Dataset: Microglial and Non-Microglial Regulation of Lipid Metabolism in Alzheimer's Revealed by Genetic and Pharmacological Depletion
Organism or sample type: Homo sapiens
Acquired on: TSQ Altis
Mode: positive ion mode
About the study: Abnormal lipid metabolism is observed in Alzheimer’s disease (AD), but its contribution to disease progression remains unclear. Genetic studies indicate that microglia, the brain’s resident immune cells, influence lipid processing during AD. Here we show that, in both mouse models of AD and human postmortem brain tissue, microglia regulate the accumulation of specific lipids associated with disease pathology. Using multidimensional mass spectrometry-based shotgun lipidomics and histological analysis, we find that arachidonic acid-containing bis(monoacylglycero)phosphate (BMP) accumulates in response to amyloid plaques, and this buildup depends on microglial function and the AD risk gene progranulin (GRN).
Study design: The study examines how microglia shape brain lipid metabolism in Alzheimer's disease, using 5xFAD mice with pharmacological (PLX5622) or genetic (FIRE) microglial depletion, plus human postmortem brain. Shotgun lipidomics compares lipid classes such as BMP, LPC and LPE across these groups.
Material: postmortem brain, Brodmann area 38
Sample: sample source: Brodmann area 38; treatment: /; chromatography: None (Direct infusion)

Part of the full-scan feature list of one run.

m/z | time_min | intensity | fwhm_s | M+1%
301.1 | 0.44 | 4.1e6 | 3 | 30
253.0 | 0.44 | 2.3e6 | 3 | 13
400.2 | 0.44 | 1.6e6 | 3 | 30
521.3 | 0.44 | 1.3e6 | 2 | -
591.4 | 0.44 | 1.2e6 | 5 | -
252.1 | 0.44 | 1.0e6 | 3 | -
552.3 | 0.44 | 8.3e5 | 3 | -
462.3 | 0.44 | 7.5e5 | 3 | 42
341.2 | 0.44 | 7.4e5 | 3 | 28
375.1 | 0.44 | 6.3e5 | 3 | -
594.3 | 0.44 | 5.3e5 | 3 | -
455.2 | 0.44 | 5.3e5 | 5 | -
593.6 | 0.44 | 5.0e5 | 7 | -
443.2 | 0.44 | 3.4e5 | 3 | -
476.3 | 0.44 | 3.3e5 | 6 | -
374.5 | 0.44 | 2.8e5 | 5 | -
428.5 | 0.44 | 2.6e5 | 5 | -
596.1 | 0.44 | 1.9e5 | 10 | -
536.9 | 0.44 | 1.1e5 | 11 | -
540.7 | 0.44 | 9.3e4 | 7 | -
357.4 | 0.44 | 6.9e4 | 7 | -
351.1 | 0.45 | 2.9e6 | 3 | 11
259.1 | 0.45 | 1.7e6 | 3 | -
436.2 | 0.45 | 1.5e6 | 3 | -
524.3 | 0.45 | 1.4e6 | 4 | -
580.2 | 0.45 | 1.4e6 | 4 | -
579.3 | 0.45 | 1.1e6 | 3 | -
437.2 | 0.45 | 8.5e5 | 3 | -
482.3 | 0.45 | 8.1e5 | 4 | -
316.2 | 0.45 | 6.0e5 | 3 | -
258.3 | 0.45 | 5.8e5 | 3 | -
477.3 | 0.45 | 5.7e5 | 6 | -
478.2 | 0.45 | 5.0e5 | 4 | -
317.1 | 0.45 | 5.0e5 | 3 | -
296.2 | 0.45 | 4.7e5 | 3 | -
502.3 | 0.45 | 4.3e5 | 3 | -
391.2 | 0.45 | 3.7e5 | 3 | -
435.6 | 0.45 | 2.3e5 | 7 | -
442.2 | 0.45 | 1.8e5 | 3 | -
359.9 | 0.45 | 4.0e4 | 6 | -
299.1 | 0.47 | 3.1e6 | 3 | 20
350.2 | 0.47 | 1.6e6 | 4 | -
563.5 | 0.47 | 1.3e6 | 7 | -
298.2 | 0.47 | 1.2e6 | 3 | -
385.2 | 0.47 | 1.2e6 | 3 | 26
564.4 | 0.47 | 1.1e6 | 4 | 12
500.2 | 0.47 | 8.7e5 | 4 | 31
413.2 | 0.47 | 8.0e5 | 5 | 32
425.5 | 0.47 | 7.4e5 | 5 | -
218.0 | 0.47 | 5.8e5 | 3 | -
565.3 | 0.47 | 5.7e5 | 5 | -
469.4 | 0.47 | 4.5e5 | 3 | -
586.8 | 0.47 | 3.5e5 | 10 | -
556.4 | 0.47 | 3.3e5 | 7 | 44
427.2 | 0.47 | 2.9e5 | 3 | -
513.3 | 0.47 | 2.5e5 | 9 | -
499.5 | 0.47 | 1.7e5 | 5 | -
583.0 | 0.47 | 1.6e5 | 8 | -
558.8 | 0.47 | 1.4e5 | 5 | -
537.7 | 0.47 | 1.3e5 | 6 | -
468.6 | 0.47 | 2.8e4 | 6 | -
289.1 | 0.48 | 2.0e6 | 4 | 25
449.2 | 0.48 | 1.8e6 | 3 | 44
343.1 | 0.48 | 1.7e6 | 3 | 35
504.3 | 0.48 | 1.6e6 | 3 | 29
448.3 | 0.48 | 1.5e6 | 3 | -
339.2 | 0.48 | 1.5e6 | 3 | -
379.3 | 0.48 | 1.4e6 | 3 | -
232.1 | 0.48 | 1.2e6 | 3 | -
550.3 | 0.48 | 1.2e6 | 4 | -
549.4 | 0.48 | 1.2e6 | 3 | -
402.2 | 0.48 | 8.8e5 | 6 | -
585.4 | 0.48 | 8.5e5 | 4 | -
584.5 | 0.48 | 7.7e5 | 5 | -
503.3 | 0.48 | 5.8e5 | 4 | -
494.4 | 0.48 | 2.6e5 | 14 | -
560.5 | 0.48 | 1.9e5 | 7 | -
276.1 | 0.48 | 1.1e5 | 5 | -
510.3 | 0.49 | 2.8e6 | 3 | 31
509.3 | 0.49 | 2.5e6 | 4 | -
286.2 | 0.49 | 2.3e6 | 3 | -
345.1 | 0.49 | 1.8e6 | 3 | 20
287.1 | 0.49 | 1.2e6 | 2 | 24
508.3 | 0.49 | 1.1e6 | 3 | -
415.2 | 0.49 | 9.9e5 | 3 | -
554.2 | 0.49 | 9.7e5 | 3 | 39
380.2 | 0.49 | 9.2e5 | 2 | -
307.1 | 0.49 | 8.8e5 | 3 | -
228.1 | 0.49 | 7.7e5 | 3 | -
381.1 | 0.49 | 7.0e5 | 5 | -
576.3 | 0.49 | 6.6e5 | 8 | -
447.3 | 0.49 | 6.5e5 | 3 | -
250.1 | 0.49 | 5.6e5 | 3 | -
575.6 | 0.49 | 5.4e5 | 5 | -
384.2 | 0.49 | 3.7e5 | 3 | -
486.4 | 0.49 | 3.2e5 | 7 | -
474.3 | 0.49 | 2.8e5 | 4 | -
541.9 | 0.49 | 2.0e5 | 12 | -
439.7 | 0.49 | 4.0e4 | 3 | -
225.0 | 0.51 | 3.9e6 | 3 | -
267.1 | 0.51 | 1.8e6 | 3 | -
408.2 | 0.51 | 1.4e6 | 3 | -
544.3 | 0.51 | 1.3e6 | 6 | -
226.1 | 0.51 | 1.3e6 | 3 | -
543.3 | 0.51 | 9.9e5 | 3 | -
409.2 | 0.51 | 8.7e5 | 4 | -
341.1 | 0.51 | 8.5e5 | 3 | -
340.2 | 0.51 | 8.4e5 | 3 | -
320.1 | 0.51 | 7.8e5 | 3 | -
492.2 | 0.51 | 6.3e5 | 3 | -
575.3 | 0.51 | 6.2e5 | 6 | -
446.2 | 0.51 | 6.1e5 | 3 | -
266.1 | 0.51 | 6.0e5 | 3 | -
224.1 | 0.51 | 4.5e5 | 3 | -
476.2 | 0.51 | 4.2e5 | 4 | 46
475.3 | 0.51 | 4.1e5 | 3 | -
306.2 | 0.51 | 3.6e5 | 3 | -
342.1 | 0.51 | 3.5e5 | 3 | -
493.2 | 0.51 | 3.3e5 | 4 | -
479.1 | 0.51 | 2.4e5 | 3 | -
456.3 | 0.51 | 1.2e5 | 4 | -
457.0 | 0.51 | 7.4e4 | 5 | -
277.1 | 0.52 | 3.2e6 | 3 | 11
313.2 | 0.52 | 1.9e6 | 3 | -
348.2 | 0.52 | 1.3e6 | 3 | -
577.4 | 0.52 | 1.2e6 | 4 | 49
507.3 | 0.52 | 1.2e6 | 3 | -
314.1 | 0.52 | 1.1e6 | 3 | -
421.2 | 0.52 | 7.3e5 | 4 | 14
445.2 | 0.52 | 7.2e5 | 4 | -
420.3 | 0.52 | 7.0e5 | 3 | -
471.3 | 0.52 | 6.9e5 | 3 | 37
581.5 | 0.52 | 6.6e5 | 6 | -
315.1 | 0.52 | 5.8e5 | 3 | 29
506.4 | 0.52 | 5.6e5 | 6 | -
419.3 | 0.52 | 4.0e5 | 3 | -
520.7 | 0.52 | 1.7e5 | 7 | -
452.2 | 0.52 | 1.4e5 | 3 | -
463.0 | 0.52 | 6.1e4 | 6 | -
327.1 | 0.53 | 2.7e6 | 3 | 26
437.2 | 0.53 | 1.5e6 | 3 | -
436.2 | 0.53 | 1.4e6 | 3 | -
490.3 | 0.53 | 1.4e6 | 4 | 37
572.4 | 0.53 | 1.1e6 | 3 | -
231.1 | 0.53 | 1.1e6 | 5 | -
573.3 | 0.53 | 8.0e5 | 6 | -
292.1 | 0.53 | 7.9e5 | 3 | -
259.0 | 0.53 | 7.3e5 | 3 | -
356.2 | 0.53 | 7.0e5 | 3 | -
335.1 | 0.53 | 6.8e5 | 6 | -
519.2 | 0.53 | 5.4e5 | 5 | -
388.2 | 0.53 | 5.3e5 | 5 | -
392.1 | 0.53 | 5.3e5 | 3 | -
515.2 | 0.53 | 4.6e5 | 5 | -
489.4 | 0.53 | 3.4e5 | 3 | -
574.0 | 0.53 | 3.4e5 | 2 | -
391.2 | 0.53 | 3.2e5 | 3 | -
463.9 | 0.53 | 5.2e4 | 5 | -
423.7 | 0.53 | 3.5e4 | 9 | -
411.8 | 0.53 | 3.4e4 | 6 | -
338.1 | 0.55 | 1.9e6 | 3 | -
209.0 | 0.55 | 1.6e6 | 5 | -
237.1 | 0.55 | 1.5e6 | 5 | 27
582.4 | 0.55 | 1.3e6 | 3 | 50
300.1 | 0.55 | 1.2e6 | 3 | -
468.2 | 0.55 | 1.1e6 | 3 | 34
411.1 | 0.55 | 1.0e6 | 3 | 26
545.3 | 0.55 | 1.0e6 | 6 | -
546.3 | 0.55 | 8.3e5 | 8 | -
503.2 | 0.55 | 6.7e5 | 3 | -
441.3 | 0.55 | 6.2e5 | 3 | 32
500.4 | 0.55 | 3.8e5 | 4 | -
357.1 | 0.55 | 3.4e5 | 3 | -
383.2 | 0.55 | 3.3e5 | 4 | -
428.4 | 0.55 | 3.1e5 | 5 | -
407.1 | 0.55 | 2.2e5 | 3 | -
444.2 | 0.55 | 1.6e5 | 3 | -
570.7 | 0.55 | 1.6e5 | 13 | -
257.0 | 0.56 | 1.6e6 | 3 | 28
558.3 | 0.56 | 1.3e6 | 6 | 47
481.2 | 0.56 | 1.1e6 | 3 | -
563.4 | 0.56 | 1.1e6 | 3 | -
482.2 | 0.56 | 9.5e5 | 4 | 40
386.3 | 0.56 | 9.2e5 | 3 | 23
560.3 | 0.56 | 8.1e5 | 6 | -
387.1 | 0.56 | 7.6e5 | 4 | -
291.2 | 0.56 | 7.3e5 | 3 | -
564.4 | 0.56 | 6.7e5 | 6 | -
417.2 | 0.56 | 6.3e5 | 6 | -
574.4 | 0.56 | 6.3e5 | 6 | -
565.4 | 0.56 | 5.5e5 | 3 | -
567.4 | 0.56 | 5.3e5 | 5 | -
581.3 | 0.56 | 5.0e5 | 5 | -
590.6 | 0.56 | 4.7e5 | 6 | -
389.2 | 0.56 | 4.5e5 | 6 | -
514.4 | 0.56 | 4.3e5 | 3 | -
256.2 | 0.56 | 3.7e5 | 4 | -
582.1 | 0.56 | 3.5e5 | 10 | -
592.9 | 0.56 | 3.5e5 | 10 | -
566.7 | 0.56 | 3.1e5 | 6 | -
418.3 | 0.56 | 3.1e5 | 3 | -
590.1 | 0.56 | 3.0e5 | 11 | -
424.4 | 0.56 | 2.8e5 | 3 | -
425.2 | 0.56 | 2.8e5 | 3 | -
577.9 | 0.56 | 1.9e5 | 22 | -
403.5 | 0.56 | 5.4e4 | 10 | -
452.5 | 0.56 | 3.8e4 | 7 | -
204.0 | 0.57 | 6.6e6 | 3 | -
229.1 | 0.57 | 6.3e6 | 3 | -
217.0 | 0.57 | 4.1e6 | 3 | -
293.1 | 0.57 | 3.9e6 | 3 | -
213.1 | 0.57 | 3.7e6 | 3 | 23
233.0 | 0.57 | 3.3e6 | 6 | 16
223.1 | 0.57 | 2.0e6 | 3 | 16
230.1 | 0.57 | 1.9e6 | 3 | -
359.2 | 0.57 | 1.7e6 | 3 | -
211.0 | 0.57 | 1.6e6 | 3 | -
225.0 | 0.57 | 1.5e6 | 3 | -
215.0 | 0.57 | 1.5e6 | 3 | -
294.1 | 0.57 | 1.4e6 | 3 | -
478.2 | 0.57 | 1.3e6 | 6 | 26
586.2 | 0.57 | 1.3e6 | 4 | 42
227.1 | 0.57 | 1.3e6 | 3 | -
539.3 | 0.57 | 1.3e6 | 3 | -
410.2 | 0.57 | 1.2e6 | 6 | -
295.1 | 0.57 | 1.2e6 | 3 | 27
439.2 | 0.57 | 1.1e6 | 3 | 13
201.0 | 0.57 | 1.1e6 | 3 | -
228.1 | 0.57 | 1.0e6 | 3 | -
216.0 | 0.57 | 8.8e5 | 3 | -
477.3 | 0.57 | 8.0e5 | 6 | -
540.4 | 0.57 | 7.7e5 | 4 | -
203.0 | 0.57 | 7.6e5 | 3 | -
360.1 | 0.57 | 7.4e5 | 3 | -
438.3 | 0.57 | 6.8e5 | 3 | -
206.0 | 0.57 | 6.2e5 | 3 | -
512.2 | 0.57 | 5.7e5 | 3 | -
200.2 | 0.57 | 5.6e5 | 3 | -
202.1 | 0.57 | 5.5e5 | 3 | -
212.1 | 0.57 | 5.4e5 | 3 | -
331.1 | 0.57 | 5.2e5 | 3 | -
361.1 | 0.57 | 5.0e5 | 3 | -
588.4 | 0.57 | 5.0e5 | 3 | -
210.0 | 0.57 | 4.8e5 | 3 | -
330.2 | 0.57 | 3.7e5 | 6 | -
236.1 | 0.57 | 3.5e5 | 3 | -
208.1 | 0.57 | 3.5e5 | 3 | -
542.3 | 0.57 | 3.3e5 | 4 | -
594.9 | 0.57 | 2.9e5 | 6 | -
222.0 | 0.57 | 2.4e5 | 3 | -
592.1 | 0.57 | 2.4e5 | 7 | -
402.0 | 0.57 | 5.8e4 | 14 | -
397.1 | 0.59 | 2.1e6 | 3 | 18
246.1 | 0.59 | 1.9e6 | 9 | -
247.0 | 0.59 | 1.6e6 | 3 | 20
435.2 | 0.59 | 1.2e6 | 3 | 28
490.3 | 0.59 | 8.9e5 | 6 | -
518.2 | 0.59 | 6.5e5 | 3 | -
315.2 | 0.59 | 6.3e5 | 3 | -
489.3 | 0.59 | 6.2e5 | 3 | -
364.3 | 0.59 | 4.6e5 | 3 | -
434.5 | 0.59 | 4.2e5 | 5 | -
536.2 | 0.59 | 3.8e5 | 5 | -
396.3 | 0.59 | 2.8e5 | 6 | -
568.4 | 0.60 | 1.2e6 | 4 | -
406.2 | 0.60 | 1.2e6 | 3 | 41
493.3 | 0.60 | 1.2e6 | 4 | -
569.3 | 0.60 | 1.0e6 | 5 | 56
287.1 | 0.60 | 9.8e5 | 3 | 22
494.2 | 0.60 | 9.5e5 | 6 | -
340.2 | 0.60 | 9.1e5 | 3 | -
460.2 | 0.60 | 8.9e5 | 2 | -
319.1 | 0.60 | 6.8e5 | 3 | -
459.3 | 0.60 | 6.3e5 | 2 | -
341.1 | 0.60 | 5.5e5 | 3 | -
539.8 | 0.60 | 2.6e5 | 8 | -
462.2 | 0.60 | 1.7e5 | 3 | -
486.2 | 0.60 | 1.2e5 | 5 | -
434.0 | 0.60 | 8.2e4 | 5 | -
416.2 | 0.61 | 3.1e6 | 3 | -
283.1 | 0.61 | 3.0e6 | 3 | -
284.0 | 0.61 | 2.4e6 | 3 | -
348.1 | 0.61 | 1.6e6 | 3 | -
218.1 | 0.61 | 1.4e6 | 4 | -
562.4 | 0.61 | 8.8e5 | 3 | -
487.2 | 0.61 | 7.7e5 | 3 | 14
415.3 | 0.61 | 5.5e5 | 4 | -
445.2 | 0.61 | 5.5e5 | 6 | -
561.6 | 0.61 | 5.1e5 | 9 | -
316.1 | 0.61 | 4.7e5 | 4 | -
597.9 | 0.61 | 4.6e5 | 4 | -
516.3 | 0.61 | 3.6e5 | 3 | -
488.1 | 0.61 | 3.3e5 | 6 | -
347.2 | 0.61 | 2.3e5 | 5 | -
421.2 | 0.61 | 2.0e5 | 4 | -
534.8 | 0.61 | 1.6e5 | 13 | -
285.1 | 0.63 | 2.1e6 | 3 | -
286.1 | 0.63 | 1.9e6 | 3 | -
528.3 | 0.63 | 1.3e6 | 3 | 40
453.3 | 0.63 | 1.1e6 | 3 | 37
333.2 | 0.63 | 1.1e6 | 3 | -
592.4 | 0.63 | 1.1e6 | 8 | -
334.1 | 0.63 | 9.3e5 | 3 | -
372.2 | 0.63 | 9.0e5 | 3 | -
221.0 | 0.63 | 9.0e5 | 3 | -
411.1 | 0.63 | 7.7e5 | 4 | 26
491.3 | 0.63 | 7.0e5 | 3 | 31
527.4 | 0.63 | 7.0e5 | 3 | -
374.2 | 0.63 | 5.1e5 | 3 | -
375.1 | 0.63 | 4.6e5 | 3 | -
373.2 | 0.63 | 4.1e5 | 4 | -
452.3 | 0.63 | 3.5e5 | 3 | -
596.0 | 0.63 | 3.0e5 | 4 | -
480.2 | 0.63 | 2.7e5 | 3 | -
569.8 | 0.63 | 1.8e5 | 14 | -
456.3 | 0.63 | 1.5e5 | 3 | -
267.1 | 0.64 | 2.0e6 | 3 | -
298.1 | 0.64 | 1.3e6 | 3 | -
554.3 | 0.64 | 1.2e6 | 3 | -
343.1 | 0.64 | 1.2e6 | 3 | 32
384.2 | 0.64 | 1.1e6 | 3 | -
595.4 | 0.64 | 1.0e6 | 10 | -
593.4 | 0.64 | 9.9e5 | 5 | -
299.0 | 0.64 | 9.4e5 | 4 | -
483.2 | 0.64 | 8.5e5 | 3 | 33
556.3 | 0.64 | 8.1e5 | 4 | -
482.4 | 0.64 | 8.1e5 | 3 | -
385.2 | 0.64 | 8.0e5 | 3 | -
345.2 | 0.64 | 7.7e5 | 3 | -
555.2 | 0.64 | 7.7e5 | 4 | -
466.2 | 0.64 | 7.4e5 | 3 | 36
408.1 | 0.64 | 4.1e5 | 6 | -
509.2 | 0.64 | 3.9e5 | 3 | -
346.1 | 0.64 | 3.7e5 | 3 | -
444.4 | 0.64 | 2.3e5 | 3 | -
501.6 | 0.64 | 9.5e4 | 6 | -
241.1 | 0.65 | 1.5e6 | 3 | -
546.4 | 0.65 | 1.4e6 | 3 | -
339.2 | 0.65 | 1.2e6 | 3 | -
377.2 | 0.65 | 1.2e6 | 3 | 17
470.2 | 0.65 | 8.8e5 | 3 | 29
578.3 | 0.65 | 8.1e5 | 5 | 47
469.3 | 0.65 | 7.9e5 | 3 | -
545.2 | 0.65 | 7.8e5 | 4 | -
300.1 | 0.65 | 6.5e5 | 3 | -
282.2 | 0.65 | 5.8e5 | 2 | -
517.3 | 0.65 | 5.4e5 | 3 | -
430.3 | 0.65 | 3.7e5 | 3 | 44
596.7 | 0.65 | 2.2e5 | 7 | -
243.0 | 0.67 | 1.8e6 | 3 | -
206.0 | 0.67 | 1.7e6 | 3 | -
297.0 | 0.67 | 1.7e6 | 3 | -
381.1 | 0.67 | 1.7e6 | 3 | 13
497.3 | 0.67 | 1.4e6 | 3 | 46
570.3 | 0.67 | 1.3e6 | 4 | 53
244.1 | 0.67 | 1.1e6 | 5 | -
598.3 | 0.67 | 1.1e6 | 4 | 49
351.1 | 0.67 | 1.0e6 | 3 | -
532.3 | 0.67 | 7.5e5 | 3 | 27
380.3 | 0.67 | 6.7e5 | 3 | -
399.3 | 0.67 | 4.5e5 | 3 | -
296.2 | 0.67 | 3.2e5 | 3 | -
465.2 | 0.67 | 2.4e5 | 3 | -
500.2 | 0.67 | 1.8e5 | 5 | -
476.1 | 0.67 | 1.2e5 | 5 | -
335.2 | 0.68 | 3.0e6 | 6 | 34
233.0 | 0.68 | 2.1e6 | 3 | 22
437.2 | 0.68 | 2.0e6 | 3 | 30
521.2 | 0.68 | 1.2e6 | 3 | -
279.1 | 0.68 | 1.2e6 | 3 | -
391.2 | 0.68 | 1.1e6 | 3 | -
520.4 | 0.68 | 1.1e6 | 3 | -
580.4 | 0.68 | 8.9e5 | 3 | -
393.1 | 0.68 | 7.8e5 | 3 | -
582.2 | 0.68 | 7.3e5 | 2 | -
362.1 | 0.68 | 5.6e5 | 2 | -
392.1 | 0.68 | 5.3e5 | 3 | -
472.2 | 0.68 | 4.3e5 | 4 | -
319.1 | 0.68 | 4.2e5 | 3 | -
542.2 | 0.68 | 3.3e5 | 5 | -
585.1 | 0.68 | 3.2e5 | 6 | -
471.6 | 0.68 | 2.2e5 | 6 | -
318.2 | 0.68 | 2.1e5 | 3 | -
390.3 | 0.68 | 1.5e5 | 5 | -
510.3 | 0.69 | 1.6e6 | 6 | -
457.3 | 0.69 | 1.5e6 | 3 | -
361.1 | 0.69 | 1.3e6 | 2 | -
419.2 | 0.69 | 1.3e6 | 5 | -
511.3 | 0.69 | 1.3e6 | 3 | 45
291.1 | 0.69 | 1.1e6 | 3 | -
315.2 | 0.69 | 1.1e6 | 3 | -
554.3 | 0.69 | 8.6e5 | 3 | -
270.1 | 0.69 | 8.5e5 | 3 | -
458.2 | 0.69 | 8.4e5 | 4 | -
402.5 | 0.69 | 7.7e5 | 4 | -
553.3 | 0.69 | 7.5e5 | 3 | -
588.5 | 0.69 | 5.5e5 | 6 | -
212.1 | 0.69 | 4.6e5 | 3 | -
403.2 | 0.69 | 4.5e5 | 3 | -
316.1 | 0.69 | 4.5e5 | 3 | -
